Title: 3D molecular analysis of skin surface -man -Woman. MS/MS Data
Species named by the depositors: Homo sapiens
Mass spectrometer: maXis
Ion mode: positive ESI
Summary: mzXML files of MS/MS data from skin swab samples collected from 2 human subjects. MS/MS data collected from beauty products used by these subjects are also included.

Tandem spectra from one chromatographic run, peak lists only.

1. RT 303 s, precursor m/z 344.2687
moderate (15–50 %) at m/z 135.1244 187.1140 281.0283 183.2045 229.1775 164.0187 287.0912 241.2329.
intense (> 50 %) at m/z 240.2342 162.0179.

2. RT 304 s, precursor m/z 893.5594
moderate (15–50 %) at m/z 875.4838 178.0596 247.0558 162.0168 330.1714 189.0897 213.0524 632.0934 339.0996.
intense (> 50 %) at m/z 177.0521.

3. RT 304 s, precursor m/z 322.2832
moderate (15–50 %) at m/z 305.2464 221.0578 283.2710 242.1919 270.1420 139.1389 139.8745 267.0604 179.1472.
intense (> 50 %) at m/z 140.0376.

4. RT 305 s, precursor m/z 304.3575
moderate (15–50 %) at m/z 268.2657 263.0953 286.2761 302.2709 157.0835 286.2357 285.1192.
intense (> 50 %) at m/z 256.2645 231.2576 289.1516.

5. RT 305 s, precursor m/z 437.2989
intense (> 50 %) at m/z 207.1891 375.8068 416.2855 435.2210 307.1278 185.0811 193.1221 403.2722 375.2555 236.9382.

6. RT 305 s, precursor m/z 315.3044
moderate (15–50 %) at m/z 313.1582 230.2451 191.0346 141.0914.
intense (> 50 %) at m/z 240.0632 133.0761 182.0376 216.0690 260.1667.

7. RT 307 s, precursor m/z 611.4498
moderate (15–50 %) at m/z 609.2426 268.1019 287.0103 475.1900 479.1234.
intense (> 50 %) at m/z 609.3408 187.9396 215.1281 353.1058 585.3625.

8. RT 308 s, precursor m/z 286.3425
faint (≤ 15 %) at m/z 240.2419.
moderate (15–50 %) at m/z 269.2701 133.0715 227.1428 246.9276 194.0051 270.0994 267.1384 216.1332.
intense (> 50 %) at m/z 268.2619.

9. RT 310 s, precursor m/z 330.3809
moderate (15–50 %) at m/z 220.1798 287.1214 121.8470 276.1992 308.9189 113.0804 289.7470 292.2621 295.8926.
intense (> 50 %) at m/z 294.2773.

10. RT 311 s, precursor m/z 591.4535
intense (> 50 %) at m/z 564.6985 589.3353 255.1363 557.1682 503.1175 335.1802 459.9002 156.0104 574.2375 202.1337.

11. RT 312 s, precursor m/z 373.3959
intense (> 50 %) at m/z 313.1614 135.1197 331.9452 139.1153 326.1883 255.2549 299.2597 119.9132 245.2233 355.2362.

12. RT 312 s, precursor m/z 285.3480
intense (> 50 %) at m/z 243.2363 198.0779 283.1568 119.8457 163.2143 171.1140 268.2603 267.2586 147.1219 164.1485.
